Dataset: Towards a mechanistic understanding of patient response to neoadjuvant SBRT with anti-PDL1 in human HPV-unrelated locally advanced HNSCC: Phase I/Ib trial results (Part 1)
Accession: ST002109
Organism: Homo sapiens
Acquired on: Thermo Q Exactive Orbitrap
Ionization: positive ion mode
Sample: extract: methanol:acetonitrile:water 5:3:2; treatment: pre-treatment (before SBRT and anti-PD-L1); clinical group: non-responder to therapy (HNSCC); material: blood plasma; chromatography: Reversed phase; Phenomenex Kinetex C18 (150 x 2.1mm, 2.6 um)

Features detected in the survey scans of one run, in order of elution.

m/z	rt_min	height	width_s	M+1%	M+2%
121.101	1.65	3.7e4	47	-	-
393.001	1.65	3.5e4	6	-	-
332.057	1.65	3.4e4	4	-	-
95.061	1.66	3.0e5	6	-	-
149.045	1.66	2.3e5	4	-	-
355.070	1.66	2.2e5	8	28	17
298.081	1.66	1.4e5	5	-	-
537.148	1.66	1.3e5	7	-	-
593.157	1.66	1.3e5	6	57	-
125.060	1.66	1.2e5	8	-	-
115.076	1.66	1.1e5	8	-	-
281.051	1.66	1.0e5	3	-	-
125.096	1.66	8.8e4	8	-	-
225.043	1.66	7.8e4	8	-	-
97.065	1.66	7.8e4	6	-	-
557.174	1.66	6.4e4	4	-	-
510.186	1.66	6.1e4	7	-	-
667.175	1.66	5.9e4	3	-	-
171.138	1.66	5.9e4	2	-	-
81.045	1.66	5.8e4	3	-	-
539.146	1.66	5.7e4	2	-	-
109.065	1.66	5.5e4	3	-	-
143.107	1.66	4.5e4	35	-	-
207.033	1.66	4.3e4	12	-	-
194.117	1.66	2.8e5	4	-	-
94.066	1.66	2.6e5	5	-	-
108.045	1.66	2.6e5	8	-	-
127.075	1.66	2.1e5	6	-	-
108.081	1.66	1.8e5	5	-	-
580.094	1.66	1.3e5	11	-	-
139.112	1.66	6.4e4	6	-	-
83.050	1.66	5.5e4	6	-	-
121.065	1.66	4.0e4	3	-	-
222.112	1.67	6.1e4	7	-	-
115.095	1.68	6.2e4	5	-	-
814.178	1.68	5.6e4	6	-	-
232.154	1.68	2.2e5	5	-	-
175.031	1.68	1.5e5	8	-	-
96.056	1.68	1.4e5	5	-	-
271.227	1.68	7.8e4	65	-	-
103.039	1.69	2.0e5	6	-	-
155.070	1.69	1.4e5	8	-	-
150.091	1.69	1.3e5	6	-	-
140.107	1.69	1.1e5	6	-	-
109.102	1.69	1.1e5	66	-	-
117.055	1.69	1.1e5	60	-	-
129.102	1.69	9.9e4	4	-	-
150.055	1.69	9.6e4	9	-	-
196.154	1.69	8.3e4	6	-	-
703.213	1.69	7.5e4	7	-	-
147.092	1.69	7.2e4	6	-	-
131.090	1.69	5.7e4	7	-	-
173.117	1.69	5.7e4	16	-	-
185.117	1.69	4.8e4	11	-	-
183.138	1.69	4.4e4	25	-	-
142.123	1.69	2.5e5	4	-	-
164.071	1.69	1.4e5	8	-	-
255.232	1.69	1.3e5	66	-	-
144.138	1.69	1.1e5	8	-	-
156.138	1.69	9.4e4	3	-	-
113.024	1.69	9.2e4	6	-	-
362.108	1.69	8.3e4	1	-	-
158.154	1.69	7.2e4	9	-	-
114.083	1.69	6.7e4	4	-	-
153.055	1.69	5.5e4	6	-	-
157.050	1.69	5.4e4	5	-	-
129.996	1.69	5.4e4	4	-	-
71.050	1.69	4.6e4	2	-	-
168.123	1.69	4.5e4	6	-	-
134.071	1.69	4.4e4	3	-	-
112.040	1.70	2.2e5	7	-	-
147.056	1.70	1.5e5	18	-	-
141.091	1.70	1.4e5	6	-	-
151.087	1.70	1.3e5	6	-	-
124.051	1.70	1.1e5	8	-	-
354.040	1.70	1.0e5	9	-	-
134.060	1.70	1.0e5	6	-	-
370.023	1.70	9.7e4	8	-	-
137.060	1.70	9.2e4	8	-	-
144.037	1.70	9.0e4	5	-	-
167.070	1.70	8.9e4	8	-	-
165.102	1.70	7.7e4	7	-	-
89.080	1.70	6.1e4	5	-	-
184.133	1.70	6.0e4	3	-	-
166.097	1.70	5.2e4	4	-	-
127.112	1.70	4.8e4	3	-	-
85.040	1.70	4.2e4	13	-	-
69.046	1.70	3.0e5	6	-	-
233.077	1.70	1.6e5	8	-	-
509.189	1.70	9.7e4	7	-	-
629.105	1.70	8.9e4	6	-	-
156.065	1.70	8.2e4	7	-	-
355.025	1.70	7.6e4	9	-	-
130.077	1.70	7.4e4	9	-	-
176.071	1.70	6.7e4	5	-	-
241.216	1.70	6.4e4	25	-	-
214.122	1.70	5.1e4	9	-	-
156.102	1.71	1.9e5	8	-	-
240.180	1.71	1.8e5	4	-	-
119.061	1.71	1.1e5	7	-	-
120.081	1.71	1.0e5	6	-	-
192.138	1.71	8.9e4	1	-	-
73.533	1.71	8.9e4	6	-	-
111.541	1.71	5.5e4	6	-	-
166.050	1.71	5.1e4	10	-	-
126.091	1.71	3.0e5	6	-	-
98.061	1.71	2.3e5	6	-	-
137.071	1.71	2.1e5	6	-	-
145.041	1.71	1.8e5	5	-	-
130.123	1.71	1.7e5	6	-	-
100.113	1.71	1.7e5	6	-	-
180.102	1.71	1.6e5	7	-	-
133.076	1.71	1.6e5	6	-	-
172.097	1.71	1.5e5	6	-	-
70.066	1.71	1.5e5	6	-	-
138.066	1.71	1.4e5	5	-	-
139.075	1.71	1.4e5	6	-	-
89.060	1.71	1.4e5	6	-	-
170.117	1.71	1.3e5	8	-	-
153.091	1.71	1.2e5	9	-	-
155.107	1.71	1.2e5	66	-	-
141.055	1.71	1.1e5	6	-	-
154.123	1.71	1.1e5	4	-	-
178.086	1.71	1.1e5	5	-	-
116.053	1.71	8.4e4	6	-	-
196.097	1.71	8.2e4	5	-	-
155.090	1.71	8.2e4	4	-	-
157.086	1.71	8.1e4	9	-	-
162.091	1.71	7.7e4	7	-	-
192.102	1.71	7.6e4	6	-	-
114.128	1.71	7.5e4	5	-	-
295.933	1.71	7.2e4	5	-	-
290.303	1.71	7.1e4	4	-	-
227.200	1.71	6.8e4	65	-	-
89.507	1.71	6.5e4	3	-	-
169.097	1.71	6.5e4	6	-	-
167.118	1.71	6.3e4	3	-	-
104.071	1.72	2.6e5	7	-	-
142.086	1.72	2.6e5	6	-	-
555.176	1.72	2.6e5	8	-	-
144.102	1.72	2.5e5	8	-	-
582.207	1.72	2.3e5	7	47	32
304.175	1.72	2.3e5	5	-	-
139.050	1.72	2.3e5	9	-	-
219.123	1.72	2.1e5	8	-	-
165.031	1.72	2.0e5	66	-	-
508.188	1.72	2.0e5	7	-	-
469.177	1.72	2.0e5	10	-	-
84.056	1.72	2.0e5	68	-	-
556.173	1.72	1.9e5	7	-	-
302.019	1.72	1.7e5	18	-	-
168.102	1.72	1.7e5	4	-	-
317.084	1.72	1.6e5	8	-	-
139.087	1.72	1.6e5	7	-	-
182.081	1.72	1.5e5	8	-	-
97.040	1.72	1.5e5	5	-	-
110.072	1.72	1.5e5	5	-	-
168.065	1.72	1.4e5	7	-	-
656.225	1.72	1.4e5	5	67	-
585.187	1.72	1.4e5	7	-	-
182.117	1.72	1.4e5	4	-	-
127.087	1.72	1.4e5	6	-	-
72.045	1.72	1.4e5	12	-	-
172.133	1.72	1.3e5	5	-	-
122.097	1.72	1.3e5	6	-	-
170.081	1.72	1.3e5	6	-	-
174.149	1.72	1.3e5	5	-	-
160.076	1.72	1.1e5	2	-	-
100.040	1.72	1.1e5	8	-	-
702.213	1.72	1.1e5	8	-	-
85.066	1.72	1.1e5	6	-	-
115.087	1.72	1.1e5	4	-	-
174.112	1.72	1.1e5	6	-	-
169.086	1.72	9.7e4	9	-	-
153.102	1.72	9.1e4	7	-	-
141.102	1.72	9.0e4	5	-	-
167.081	1.72	8.8e4	7	-	-
200.128	1.72	8.7e4	5	-	-
88.113	1.72	8.2e4	6	-	-
150.128	1.72	8.2e4	4	-	-
151.075	1.72	7.9e4	9	-	-
95.086	1.72	7.8e4	8	-	-
203.081	1.72	7.8e4	2	-	-
154.050	1.72	7.7e4	7	-	-
363.035	1.72	7.1e4	13	-	-
162.055	1.72	7.1e4	6	-	-
136.112	1.72	6.9e4	6	-	-
224.128	1.72	6.8e4	7	-	-
186.112	1.72	6.5e4	6	-	-
623.134	1.72	6.4e4	6	-	-
181.097	1.72	6.3e4	8	-	-
120.045	1.72	6.1e4	8	-	-
213.185	1.72	6.0e4	22	-	-
94.547	1.72	5.7e4	4	-	-
279.159	1.73	2.9e5	67	-	-
202.086	1.73	2.8e5	1	-	-
171.149	1.73	2.5e5	8	-	-
117.058	1.73	2.4e5	1	-	-
143.073	1.73	2.4e5	2	-	-
331.044	1.73	2.3e5	11	-	-
256.175	1.73	1.9e5	1	-	-
191.103	1.73	1.5e5	7	-	-
166.026	1.73	1.4e5	9	-	-
231.170	1.73	1.4e5	1	-	-
195.113	1.73	1.3e5	2	-	-
264.180	1.73	1.3e5	5	-	-
111.092	1.73	1.3e5	5	-	-
229.118	1.73	9.6e4	1	-	-
125.082	1.73	8.8e4	9	-	-
115.051	1.73	8.2e4	6	-	-
169.122	1.73	7.6e4	9	-	-
122.072	1.73	7.3e4	9	-	-
140.034	1.73	7.2e4	8	-	-
133.097	1.73	6.6e4	14	-	-
210.112	1.73	6.3e4	5	-	-
81.071	1.73	6.2e4	64	-	-
157.122	1.73	6.1e4	41	-	-
169.049	1.73	1.6e5	1	-	-
232.028	1.73	1.4e5	2	-	-
215.128	1.73	1.0e5	5	-	-
136.039	1.73	6.8e4	6	-	-
198.112	1.73	5.2e4	2	-	-
283.175	1.74	2.3e5	2	-	-
342.014	1.74	2.0e5	5	-	-
112.112	1.74	1.6e5	1	-	-
178.134	1.74	1.6e5	1	-	-
295.927	1.74	1.4e5	4	-	-
153.066	1.74	1.3e5	6	-	-
195.994	1.74	1.1e5	6	-	-
182.092	1.74	7.5e4	4	-	-
150.077	1.74	7.1e4	5	-	-
199.180	1.74	6.8e4	18	-	-
109.522	1.74	6.2e4	5	-	-
393.001	1.74	6.2e4	1	-	-
157.097	1.74	5.5e4	4	-	-
154.990	1.74	2.6e5	56	-	-
337.014	1.74	2.5e5	10	-	-
344.014	1.74	2.0e5	15	-	-
237.096	1.74	1.7e5	8	-	-
124.087	1.74	1.7e5	8	-	-
151.039	1.74	1.6e5	2	-	-
327.201	1.74	1.5e5	1	-	-
135.102	1.74	1.5e5	3	-	-
168.077	1.74	1.3e5	4	-	-
158.037	1.74	1.3e5	5	-	-
143.107	1.74	1.3e5	3	-	-
158.096	1.74	1.2e5	2	-	-
369.024	1.74	1.0e5	8	-	-
141.066	1.74	9.6e4	6	-	-
94.546	1.74	9.5e4	5	-	-
112.051	1.74	8.7e4	4	-	-
133.086	1.74	8.6e4	2	-	-
145.097	1.74	8.6e4	11	-	-
142.050	1.74	8.0e4	9	-	-
120.056	1.74	7.7e4	7	-	-
111.520	1.74	6.1e4	6	-	-
102.128	1.75	3.0e5	6	-	-
123.041	1.75	2.8e5	5	-	-
337.062	1.75	1.7e5	11	-	-
97.992	1.75	1.5e5	6	-	-
332.206	1.75	1.4e5	3	-	-
164.067	1.75	1.3e5	4	-	-
349.017	1.75	1.1e5	11	-	-
167.998	1.75	8.7e4	6	-	-
183.102	1.75	8.1e4	8	-	-
265.154	1.75	7.8e4	1	-	-
126.066	1.75	7.2e4	5	-	-
81.521	1.75	3.0e5	7	-	-
147.076	1.75	3.0e5	12	-	-
329.030	1.75	2.3e5	15	-	-
143.081	1.75	2.3e5	8	-	-
146.081	1.75	2.0e5	13	-	-
203.066	1.75	2.0e5	6	-	-
158.081	1.75	1.9e5	7	-	-
190.071	1.75	1.8e5	9	-	-
99.056	1.75	1.6e5	66	-	-
102.536	1.75	1.6e5	6	-	-
378.041	1.75	1.5e5	3	-	-
127.050	1.75	1.5e5	8	-	-
223.988	1.75	1.4e5	6	-	-
175.071	1.75	1.4e5	5	-	-
95.044	1.75	1.3e5	4	-	-
103.051	1.75	1.2e5	36	-	-
167.107	1.75	1.0e5	6	-	-
82.066	1.75	9.8e4	6	-	-
208.039	1.75	9.7e4	5	-	-
123.081	1.75	9.6e4	9	-	-
287.149	1.75	8.9e4	6	-	-
175.054	1.75	8.2e4	1	-	-
155.081	1.75	8.1e4	6	-	-
99.081	1.75	7.8e4	8	-	-
184.097	1.75	7.7e4	6	-	-
137.096	1.75	6.5e4	9	-	-
135.055	1.75	6.4e4	5	-	-
194.081	1.75	6.0e4	8	-	-
84.067	1.75	5.8e4	1	-	-
73.066	1.75	5.8e4	4	-	-
607.169	1.75	5.6e4	8	-	-
173.079	1.75	4.7e4	2	-	-
181.061	1.76	2.7e5	2	-	-
280.154	1.76	2.2e5	1	-	-
190.050	1.76	1.4e5	2	-	-
186.076	1.76	6.5e4	3	-	-
197.128	1.77	1.5e5	4	-	-
190.090	1.77	1.2e5	6	-	-
829.945	1.78	2.8e5	2	-	-
829.695	1.78	2.6e5	2	-	-
737.953	1.78	2.5e5	1	-	-
664.159	1.78	2.5e5	2	-	-
663.856	1.78	2.0e5	2	-	-
737.392	1.78	1.5e5	3	-	-
85.085	1.78	9.8e4	5	-	-
664.058	1.78	2.2e5	1	-	-
663.958	1.78	1.9e5	1	-	-
830.071	1.78	1.9e5	1	-	-
340.259	1.78	1.4e5	2	-	-
171.138	1.78	1.1e5	3	-	-
759.859	1.79	2.4e5	2	-	-
105.034	1.79	2.4e5	2	-	-
702.993	1.79	1.2e5	1	-	-
758.775	1.80	2.7e5	2	-	-
780.828	1.80	2.0e5	3	-	-
366.139	1.80	1.5e5	2	-	-
781.073	1.80	1.4e5	3	-	-
826.846	1.81	2.2e5	3	-	-
757.638	1.81	2.2e5	3	-	-
204.087	1.81	1.3e5	3	-	-
292.102	1.81	1.7e5	4	-	-
186.076	1.81	1.4e5	3	-	-
191.107	1.82	2.8e5	2	-	-
199.069	1.82	1.4e5	3	-	-
181.072	1.82	1.3e5	6	-	-
113.071	1.82	2.0e5	8	-	-
172.133	1.82	2.0e5	3	-	-
104.071	1.83	1.5e5	5	-	-
185.165	1.83	1.1e5	3	-	-
75.056	1.83	1.1e5	10	-	-
176.055	1.83	9.8e4	3	-	-
363.144	1.84	2.3e5	2	-	-
227.154	1.84	1.7e5	2	-	-
389.111	1.84	1.7e5	7	-	-
304.175	1.84	1.5e5	7	-	-
381.986	1.84	1.4e5	4	-	-
373.097	1.84	1.3e5	9	-	-
102.536	1.84	1.3e5	6	-	-
630.192	1.84	1.2e5	9	-	-
140.071	1.84	1.2e5	5	-	-
296.105	1.84	1.0e5	5	-	-
257.074	1.84	1.0e5	4	-	-
317.084	1.84	9.2e4	2	-	-
215.128	1.84	8.4e4	7	-	-
175.071	1.84	8.0e4	6	-	-
279.159	1.84	1.9e5	8	-	-
268.104	1.85	2.2e5	15	-	-
109.102	1.85	1.6e5	7	-	-
165.031	1.85	1.2e5	8	-	-
337.014	1.85	1.2e5	5	-	-
143.081	1.85	1.2e5	7	-	-
151.035	1.85	1.0e5	6	-	-
123.081	1.85	7.3e4	8	-	-
131.053	1.85	7.2e4	4	-	-
206.085	1.85	6.8e4	4	-	-
628.194	1.85	3.1e5	7	46	-
464.191	1.85	2.9e5	2	27	-
188.075	1.85	2.5e5	5	-	-
555.176	1.85	2.0e5	8	55	-
355.070	1.85	1.9e5	7	-	-
81.521	1.85	1.9e5	6	-	-
310.201	1.85	1.9e5	2	-	-
332.243	1.85	1.6e5	1	-	-
251.185	1.85	1.6e5	3	-	-
378.041	1.85	1.4e5	5	-	-
219.123	1.85	1.3e5	8	-	-
332.206	1.85	1.3e5	7	-	-
111.056	1.85	1.2e5	8	-	-
81.071	1.85	1.2e5	4	-	-
206.081	1.85	1.2e5	3	-	-
337.062	1.85	1.1e5	3	-	-
367.991	1.85	1.0e5	4	-	-
264.180	1.85	1.0e5	7	-	-
95.044	1.85	9.3e4	6	-	-
119.090	1.85	8.4e4	6	-	-
125.096	1.85	7.9e4	10	-	-
161.064	1.85	6.3e4	4	-	-
151.061	1.85	5.9e4	8	-	-
378.240	1.85	5.5e4	3	-	-
582.207	1.86	1.9e5	7	-	-
638.100	1.86	1.3e5	5	-	-
508.188	1.86	1.2e5	4	-	-
656.225	1.86	1.0e5	7	-	-
208.039	1.86	9.7e4	2	-	-
702.212	1.86	9.1e4	7	-	-
519.138	1.86	9.0e4	9	-	-
229.143	1.86	7.9e4	4	-	-
186.222	1.86	6.6e4	3	-	-
183.102	1.86	5.9e4	8	-	-
227.175	1.86	4.5e4	3	-	-
123.041	1.87	1.7e5	6	-	-
164.067	1.87	1.2e5	5	-	-
312.217	1.87	9.3e4	3	-	-
